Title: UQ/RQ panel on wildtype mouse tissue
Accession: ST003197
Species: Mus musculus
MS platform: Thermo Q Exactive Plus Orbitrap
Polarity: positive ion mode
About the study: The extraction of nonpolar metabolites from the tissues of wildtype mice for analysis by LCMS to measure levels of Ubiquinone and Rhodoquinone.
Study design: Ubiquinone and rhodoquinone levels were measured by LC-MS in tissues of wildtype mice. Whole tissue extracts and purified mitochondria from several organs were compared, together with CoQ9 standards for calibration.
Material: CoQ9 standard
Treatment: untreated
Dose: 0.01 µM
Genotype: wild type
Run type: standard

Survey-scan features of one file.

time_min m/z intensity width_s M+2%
1.87 925.5 1.9e4 4 -
1.87 613.4 1.7e4 1 -
1.87 687.0 1.3e4 1 -
1.87 709.0 1.2e4 2 -
1.87 679.5 1.1e4 3 -
1.87 635.5 2.2e4 2 -
1.87 686.5 1.6e4 2 -
1.87 657.5 1.5e4 2 -
1.87 636.0 1.2e4 1 -
1.87 665.0 1.1e4 1 -
1.87 715.5 9.9e3 2 -
1.87 693.5 9.5e3 2 -
1.87 642.5 1.3e4 2 -
1.87 614.5 1.2e4 1 -
1.87 610.2 1.1e4 1 -
1.87 730.5 8.9e3 2 -
1.87 643.0 8.8e3 1 -
1.88 620.4 1.6e4 26 -
1.88 926.5 1.0e4 4 -
1.88 738.0 9.0e3 1 -
1.88 737.5 9.0e3 1 -
1.88 909.5 1.4e4 1 -
1.89 629.5 2.2e4 1 -
1.90 790.6 1.8e4 7 -
1.90 909.5 1.6e4 1 -
1.91 812.6 4.3e4 1 -
1.91 663.5 5.0e4 3 -
1.91 603.5 1.8e4 1 -
1.91 838.6 1.2e4 21 -
1.92 629.5 3.3e4 4 -
1.92 909.5 1.9e4 1 -
1.93 812.6 5.2e4 2 -
1.95 647.5 1.5e4 1 -
1.95 625.5 1.1e4 6 -
1.95 812.6 4.8e4 1 -
1.95 610.2 1.4e4 25 -
1.96 836.5 5.3e4 6 -
1.96 909.5 2.1e4 5 -
1.96 603.5 1.7e4 3 -
1.97 812.6 5.2e4 3 -
1.98 684.2 2.2e4 185 -
1.98 603.5 1.3e4 1 -
1.99 762.6 3.6e4 3 -
2.00 817.7 1.1e4 2 -
2.00 605.5 8.9e3 1 -
2.01 603.5 1.8e4 3 -
2.01 605.5 8.5e3 1 -
2.02 625.5 9.4e3 3 -
2.03 909.5 2.2e4 1 -
2.03 817.7 1.2e4 2 -
2.03 909.5 2.4e4 2 -
2.03 625.5 9.5e3 1 -
2.04 762.6 3.8e4 7 -
2.04 605.5 8.8e3 1 -
2.04 647.5 1.4e4 2 -
2.06 605.5 8.7e3 2 -
2.07 817.7 1.0e4 2 -
2.07 909.5 2.0e4 1 -
2.07 603.5 1.7e4 2 -
2.08 909.5 2.2e4 1 -
2.09 790.6 2.4e4 22 -
2.09 839.6 9.9e3 5 -
2.10 625.5 9.1e3 2 -
2.10 605.5 9.4e3 1 -
2.10 603.5 1.7e4 1 -
2.11 909.5 2.0e4 3 -
2.13 817.7 1.0e4 1 -
2.14 603.5 1.7e4 3 -
2.15 839.6 9.5e3 4 -
2.15 817.7 8.7e3 1 -
2.16 909.5 2.3e4 1 -
2.16 603.5 1.6e4 2 -
2.16 605.5 8.8e3 1 -
2.16 701.4 1.5e4 1 -
2.17 605.5 8.6e3 1 -
2.18 817.7 1.1e4 2 -
2.20 817.7 1.0e4 2 -
2.21 746.6 9.7e3 3 -
2.22 603.5 1.6e4 2 -
2.22 651.5 1.2e4 17 -
2.22 909.5 2.2e4 1 -
2.23 605.5 1.0e4 4 -
2.23 817.7 8.6e3 3 -
2.23 761.2 8.5e3 21 -
2.24 909.5 2.4e4 1 -
2.25 603.5 1.7e4 2 -
2.25 647.5 1.4e4 1 -
2.25 665.5 1.2e4 3 -
2.25 625.5 1.1e4 3 -
2.26 760.2 1.2e4 131 -
2.27 909.5 2.2e4 3 -
2.27 603.5 1.5e4 1 -
2.28 758.6 5.3e4 1 -
2.28 790.6 2.0e4 4 -
2.29 625.5 9.7e3 2 -
2.31 817.7 1.1e4 2 -
2.31 603.5 1.6e4 2 -
2.32 909.5 2.1e4 1 -
2.33 605.5 8.7e3 4 -
2.33 625.5 9.7e3 2 -
